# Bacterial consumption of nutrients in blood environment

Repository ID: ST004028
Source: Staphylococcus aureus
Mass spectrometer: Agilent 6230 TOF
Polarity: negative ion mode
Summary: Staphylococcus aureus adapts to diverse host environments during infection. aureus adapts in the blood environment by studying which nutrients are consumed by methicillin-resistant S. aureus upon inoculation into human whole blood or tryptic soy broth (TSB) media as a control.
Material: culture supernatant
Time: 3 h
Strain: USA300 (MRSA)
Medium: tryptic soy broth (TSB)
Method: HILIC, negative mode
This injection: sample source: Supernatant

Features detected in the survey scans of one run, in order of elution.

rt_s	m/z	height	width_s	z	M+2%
319	794.400	1.7e4	6	-	-
319	828.395	1.6e4	6	-	-
319	760.408	1.5e4	7	-	-
319	1135.880	1.5e4	5	1	-
319	896.383	1.4e4	7	-	-
319	692.420	1.3e4	6	-	-
319	516.079	1.3e4	7	-	-
319	964.369	1.3e4	8	-	-
319	391.105	1.2e4	5	-	-
319	584.067	1.1e4	5	-	-
319	658.427	1.1e4	5	-	-
319	1134.336	1.1e4	7	2	-
319	1169.874	9.5e3	5	-	-
319	527.080	8.3e3	4	-	-
319	1101.888	7.9e3	5	-	-
319	829.935	7.2e3	5	-	-
319	761.949	6.5e3	4	-	-
319	512.271	6.4e3	10	-	-
320	244.129	3.8e4	23	-	-
320	701.312	1.0e4	8	1	-
320	428.113	1.0e4	11	-	-
320	360.125	9.6e3	10	-	-
320	670.229	8.1e3	10	1	-
320	602.241	7.4e3	12	-	-
320	496.101	7.3e3	8	-	-
320	376.111	7.0e3	23	-	-
320	292.051	6.5e3	4	-	-
321	534.253	7.0e3	12	1	-
322	1064.809	4.1e4	24	-	-
322	962.828	2.3e4	23	1	-
322	1166.790	1.7e4	15	-	-
322	793.862	1.4e4	54	-	-
322	827.355	8.8e3	25	-	-
322	1031.318	8.6e3	18	2	-
323	996.821	4.5e4	26	-	-
323	1132.796	3.5e4	16	-	-
323	826.853	2.7e4	42	-	-
323	1030.815	2.0e4	17	1	-
323	1065.310	9.3e3	16	-	-
323	1161.783	6.2e3	15	-	-
324	963.329	8.4e3	17	-	-
324	1099.305	8.2e3	17	-	-
324	991.813	6.3e3	13	-	-
327	218.936	6.4e3	9	-	-
329	685.141	1.1e4	12	1	-
329	753.129	6.8e3	13	-	-
329	923.823	6.6e3	12	-	-
329	855.834	6.3e3	12	1	-
329	821.842	6.3e3	14	-	-
330	753.854	7.1e3	17	-	-
331	617.153	2.6e4	13	1	10
331	1037.992	6.5e3	36	-	-
331	889.829	6.4e3	15	-	-
333	253.079	6.1e3	13	-	-
334	1195.321	7.0e3	13	-	-
334	855.843	6.2e3	4	-	-
334	923.843	6.2e3	9	-	-
336	821.389	9.4e3	12	-	-
336	265.129	6.9e3	12	-	-
336	515.178	6.4e3	12	-	-
337	441.993	1.3e4	10	-	-
337	781.929	1.1e4	11	-	-
337	645.954	1.1e4	11	-	-
337	855.383	9.9e3	11	-	-
337	957.364	9.5e3	13	-	-
337	1059.345	8.8e3	13	-	-
337	985.893	8.6e3	10	-	-
337	1127.334	7.8e3	13	-	-
337	447.190	7.6e3	12	-	-
338	238.028	4.3e4	11	-	-
338	295.139	3.1e4	12	1	-
338	102.055	2.3e4	11	-	-
338	306.017	2.0e4	11	-	-
338	374.005	1.7e4	9	-	-
338	713.942	1.4e4	9	-	-
338	849.916	1.3e4	9	-	-
338	577.967	1.2e4	9	-	-
338	889.376	1.0e4	12	-	-
338	917.906	1.0e4	9	-	-
338	923.370	1.0e4	11	-	-
338	753.401	9.6e3	11	-	-
338	787.395	9.1e3	11	-	-
338	1189.856	8.7e3	10	-	-
338	1025.352	8.6e3	14	-	-
338	719.407	7.9e3	12	-	-
338	1121.866	7.6e3	9	-	-
338	1053.879	7.6e3	11	-	-
338	889.846	7.5e3	7	-	-
338	1093.339	7.5e3	13	-	-
338	1025.832	6.8e3	6	-	-
339	326.132	2.0e4	24	1	-
339	991.358	1.0e4	12	-	-
339	462.109	9.9e3	19	-	-
339	220.071	9.5e3	13	-	-
339	509.980	8.0e3	11	-	-
339	1161.327	7.4e3	14	-	-
339	685.413	6.8e3	12	-	-
339	787.867	6.6e3	6	-	-
340	201.980	2.1e4	12	1	-
340	394.119	1.7e4	21	1	-
340	238.085	1.1e4	13	-	-
340	148.060	8.6e3	12	-	-
340	530.096	6.2e3	23	-	-
341	258.144	3.2e4	21	1	-
342	1021.638	7.5e3	17	-	-
344	821.842	7.8e3	30	-	-
344	923.823	7.7e3	20	-	-
344	918.807	7.4e3	76	-	-
344	855.836	7.2e3	50	1	-
344	957.820	6.9e3	35	-	-
344	986.795	6.1e3	51	-	-
345	1025.807	8.7e3	19	1	-
345	991.810	7.3e3	18	1	-
345	1059.798	7.1e3	15	-	-
346	753.852	7.8e3	41	1	-
346	719.860	7.6e3	68	-	-
347	218.934	1.7e4	13	-	-
347	651.871	8.8e3	64	1	-
347	617.877	7.4e3	66	-	-
347	889.828	7.3e3	26	1	-
349	216.933	2.3e4	13	-	-
349	461.152	8.7e3	18	-	-
349	136.863	8.5e3	19	-	-
350	685.866	8.5e3	67	-	-
351	1093.794	7.2e3	16	1	-
353	756.947	6.4e3	17	-	-
353	824.936	6.2e3	18	-	-
354	417.010	9.0e3	13	-	-
354	688.961	7.9e3	15	-	-
354	484.999	7.8e3	12	-	-
354	620.973	7.0e3	14	-	-
355	281.035	2.4e4	12	-	-
356	145.060	4.4e4	14	1	-
356	213.048	4.0e4	14	-	-
356	349.026	1.2e4	16	-	-
358	355.073	7.4e3	12	-	-
358	270.144	7.1e3	17	-	-
359	219.097	3.2e4	12	-	-
360	265.129	1.0e4	30	-	-
360	287.086	1.0e4	14	-	-
360	338.132	6.9e3	11	-	-
360	243.060	6.5e3	10	-	-
361	257.074	2.8e4	13	1	-
361	1052.339	6.5e3	23	-	-
361	916.363	6.4e3	26	-	-
362	325.062	1.5e4	16	-	-
362	780.387	7.4e3	25	-	-
362	1018.344	6.5e3	25	-	-
363	699.926	1.3e4	22	1	-
363	848.375	7.3e3	23	-	-
363	950.356	7.0e3	20	-	-
363	882.369	6.8e3	25	-	-
363	243.064	6.1e3	16	-	-
364	903.889	1.1e4	22	1	-
364	631.939	8.8e3	23	-	-
364	971.876	8.3e3	20	-	-
364	814.382	7.5e3	23	-	-
364	580.260	7.4e3	16	-	-
364	1175.835	6.4e3	25	-	-
365	503.171	2.2e4	18	1	-
365	435.187	1.6e4	26	1	-
365	767.914	1.3e4	23	1	-
365	835.901	1.1e4	22	-	-
365	359.989	1.0e4	23	-	-
365	571.160	8.1e3	19	-	-
365	1039.863	7.6e3	23	-	-
365	296.139	7.5e3	14	-	-
365	712.400	7.4e3	22	-	-
366	295.140	3.4e4	28	-	-
366	1138.438	1.1e4	14	1	30
366	157.023	1.0e4	19	-	-
366	345.119	9.8e3	35	-	-
366	186.037	9.2e3	20	-	-
366	984.351	7.9e3	23	-	-
366	427.976	7.6e3	21	-	-
366	746.393	7.5e3	23	-	-
366	678.406	6.8e3	21	-	-
366	1107.852	6.3e3	20	-	-
366	549.169	6.1e3	17	-	-
367	551.319	1.0e4	24	1	-
367	118.050	9.2e3	19	-	-
367	329.119	6.4e3	7	-	-
367	312.122	6.2e3	7	-	-
368	563.951	6.9e3	23	-	-
368	301.105	6.1e3	15	-	-
368	242.102	6.1e3	25	-	-
369	199.069	3.8e4	16	-	-
369	88.040	3.6e4	20	-	-
369	578.868	2.3e4	72	-	-
369	129.975	2.0e4	66	-	-
369	292.001	1.8e4	22	-	-
369	782.831	1.4e4	75	-	-
369	267.065	9.6e3	9	-	-
369	582.528	9.5e3	30	1	-
369	335.046	8.3e3	20	-	-
370	396.099	2.2e4	23	1	-
370	187.964	2.1e4	23	1	-
370	134.045	1.8e4	28	-	-
370	104.953	1.3e4	76	-	-
370	352.160	1.0e4	23	-	-
371	362.203	9.0e3	17	-	-
372	581.525	2.1e4	29	-	-
372	179.055	1.4e4	35	-	-
372	464.086	9.3e3	23	-	-
372	376.903	6.3e3	69	-	-
373	328.111	3.3e4	23	1	-
373	510.880	2.0e4	71	-	-
373	136.981	1.9e4	70	-	-
373	220.072	1.2e4	28	-	-
373	140.985	1.1e4	30	-	-
373	512.878	7.9e3	53	-	-
373	444.891	6.6e3	78	-	-
373	609.557	6.1e3	28	-	-
374	646.855	2.2e4	68	1	39
374	313.098	7.9e3	29	-	-
374	308.916	6.1e3	76	-	-
375	442.893	1.7e4	77	-	-
375	65.999	1.4e4	74	-	-
375	180.053	1.1e4	36	-	-
375	850.819	9.6e3	77	-	-
375	699.476	8.6e3	79	1	-
375	197.962	8.1e3	65	-	-
376	714.843	2.0e4	68	1	37
376	170.943	1.7e4	72	-	-
376	505.331	1.6e4	195	1	-
376	57.976	1.4e4	88	-	-
376	177.066	1.3e4	58	-	-
376	226.068	1.1e4	71	-	-
376	521.325	9.5e3	25	-	-
376	580.866	9.2e3	64	-	-
376	403.162	8.8e3	76	-	-
377	102.956	3.6e4	79	-	-
377	374.905	1.7e4	77	-	-
377	248.039	1.5e4	69	-	-
377	312.104	1.1e4	12	-	-
377	251.100	7.4e3	34	-	-
378	1021.651	7.3e3	13	-	-
378	182.980	7.1e3	49	-	-
378	460.329	6.7e3	193	-	-
379	61.988	2.5e4	67	-	-
379	380.093	9.3e3	15	-	-
379	137.968	7.8e3	59	-	-
379	172.941	6.5e3	99	-	-
380	86.986	1.5e4	68	-	-
380	1065.925	1.5e4	81	1	-
382	550.213	9.7e3	14	1	-
382	146.923	9.0e3	58	-	-
383	172.021	5.0e4	15	1	-
383	572.195	1.6e4	16	1	-
383	640.182	1.1e4	19	-	-
383	258.144	9.3e3	10	-	-
383	708.171	6.2e3	15	-	-
384	715.917	9.6e3	16	-	-
384	625.334	7.4e3	27	-	-
386	104.034	3.6e4	13	1	-
386	240.008	2.3e4	14	-	-
386	213.046	1.3e4	10	-	-
386	647.930	1.1e4	15	1	-
386	579.945	1.1e4	14	-	-
386	307.996	9.6e3	15	-	-
386	511.958	8.8e3	15	-	-
386	375.984	8.7e3	15	-	-
386	783.903	8.3e3	12	1	-
386	443.970	8.1e3	16	-	-
386	281.036	7.6e3	9	-	-
387	1035.790	7.2e3	8	-	-
387	851.890	6.4e3	15	-	-
388	115.920	2.1e4	63	-	-
388	133.922	1.4e4	57	-	-
388	230.113	1.0e4	16	-	-
388	518.149	7.5e3	15	-	-
388	130.929	7.2e3	56	-	-
388	219.097	6.3e3	17	-	-
389	218.935	1.8e4	51	-	-
390	142.927	1.2e4	62	-	-
391	369.137	7.6e3	15	-	-
394	116.926	9.7e3	83	-	-
398	141.923	7.9e3	95	-	-
399	876.824	6.7e3	28	-	-
400	740.492	1.2e4	14	1	-
401	915.594	2.6e4	15	-	-
402	142.011	1.6e4	16	-	-
403	209.999	1.1e4	18	-	-
403	526.855	6.8e3	31	-	-
404	205.081	4.1e4	31	1	-
404	672.858	1.9e4	31	1	-
404	916.597	1.7e4	13	1	-
404	273.069	1.3e4	29	-	-
404	84.009	1.1e4	84	-	-
404	808.834	1.0e4	32	-	-
404	341.058	7.1e3	30	-	-
405	549.166	1.0e4	14	-	-
405	503.166	7.2e3	13	-	-
406	740.846	1.3e4	30	1	-
406	594.843	7.4e3	30	-	-
406	662.830	7.0e3	30	-	-
406	413.110	6.1e3	17	-	-
407	604.870	2.0e4	31	1	18
408	536.883	2.2e4	33	-	-
408	364.131	9.5e3	28	-	-
408	244.128	6.4e3	31	-	-
412	677.543	8.6e3	63	1	-
413	468.895	2.1e4	31	1	14
413	136.863	1.9e4	52	-	-
413	688.832	1.0e4	25	-	-
413	563.183	9.2e3	15	1	-
413	359.156	6.3e3	25	-	-
414	824.809	7.2e3	26	-	-
414	154.036	6.8e3	76	-	-
415	293.048	2.3e4	63	-	-
415	176.075	1.1e4	16	-	-
415	756.820	8.8e3	25	-	-
415	730.817	6.8e3	31	-	-
416	132.866	4.8e4	52	-	-
416	134.865	4.7e4	51	-	-
416	237.983	4.1e4	53	-	-
416	301.150	2.5e4	16	-	-
418	363.127	5.2e4	27	-	-
418	243.058	4.6e4	15	1	-
418	649.512	2.7e4	71	1	-
418	311.046	2.1e4	15	-	-
418	1037.998	8.0e3	213	-	-
419	373.065	1.9e4	30	-	-
419	620.845	1.2e4	24	-	-
419	652.369	7.3e3	13	1	-
419	280.092	6.8e3	12	-	-
419	251.098	6.5e3	18	-	-
419	441.053	6.2e3	39	-	-
420	381.084	4.1e4	10	1	9
420	379.122	2.7e4	19	1	-
420	313.097	2.1e4	10	1	-
420	267.092	9.2e3	14	-	-
421	305.077	3.8e4	29	-	-
421	666.345	1.4e4	16	-	-
421	617.275	7.6e3	17	1	-
421	165.075	7.3e3	19	-	-
421	413.165	7.0e3	9	-	-
421	304.034	6.1e3	18	-	-
422	279.070	3.5e4	16	-	-
422	400.908	2.6e4	32	-	-
422	211.082	2.5e4	15	-	-
422	345.176	1.8e4	15	-	-
422	688.327	1.4e4	13	1	-
422	756.315	7.3e3	12	1	-
423	349.168	1.1e4	11	-	-
424	420.149	3.6e4	8	1	-
424	337.150	2.7e4	8	1	-
424	332.920	2.6e4	25	1	-
424	511.255	2.4e4	7	1	-
424	405.139	1.9e4	8	-	-
424	484.869	1.4e4	18	-	-
424	552.857	1.2e4	23	-	-
424	718.372	9.5e3	7	1	-
424	363.181	9.4e3	4	-	-
424	704.806	8.6e3	15	-	-
424	449.236	8.1e3	9	-	-
425	352.161	3.9e4	8	1	-
425	650.387	1.9e4	8	1	-
425	306.155	1.8e4	8	1	-
425	416.882	1.8e4	10	-	-
425	568.830	1.2e4	6	-	-
425	636.819	9.3e3	12	-	-
425	306.081	6.5e3	34	-	-
425	788.766	6.3e3	7	-	-
426	349.112	1.4e4	8	-	-
426	500.844	1.3e4	8	-	-
426	442.225	1.2e4	7	-	-
426	652.793	7.8e3	7	-	-
426	426.235	7.4e3	8	-	-
426	720.780	7.1e3	7	-	-
426	804.740	6.2e3	7	-	-
426	442.170	6.2e3	9	-	-
427	348.894	1.9e4	18	-	-
427	432.856	1.6e4	62	-	-
427	516.817	1.5e4	88	-	-
427	281.124	1.1e4	9	-	-
427	584.805	1.0e4	12	-	-
427	668.766	9.9e3	12	-	-
427	148.051	9.7e3	6	-	-
427	736.754	7.1e3	9	-	-
428	600.778	1.3e4	18	-	-
428	684.739	1.2e4	83	1	49
428	836.690	7.5e3	11	-	-
429	212.919	5.1e4	92	-	-
429	321.051	4.3e4	70	1	15
429	280.907	3.5e4	26	-	-
429	130.957	2.9e4	105	-	-
429	448.830	2.2e4	91	-	-
429	532.791	1.7e4	87	-	-
429	768.701	9.6e3	23	-	-
429	784.676	8.1e3	22	-	-
429	534.790	8.0e3	90	-	-
429	450.829	7.8e3	91	-	-
430	616.752	1.3e4	26	-	-
430	752.728	7.5e3	14	-	-
430	852.664	7.3e3	21	1	-
431	364.868	2.8e4	92	1	-
431	405.013	1.1e4	96	1	28
431	473.001	6.9e3	115	-	-
433	323.050	7.6e3	61	-	-
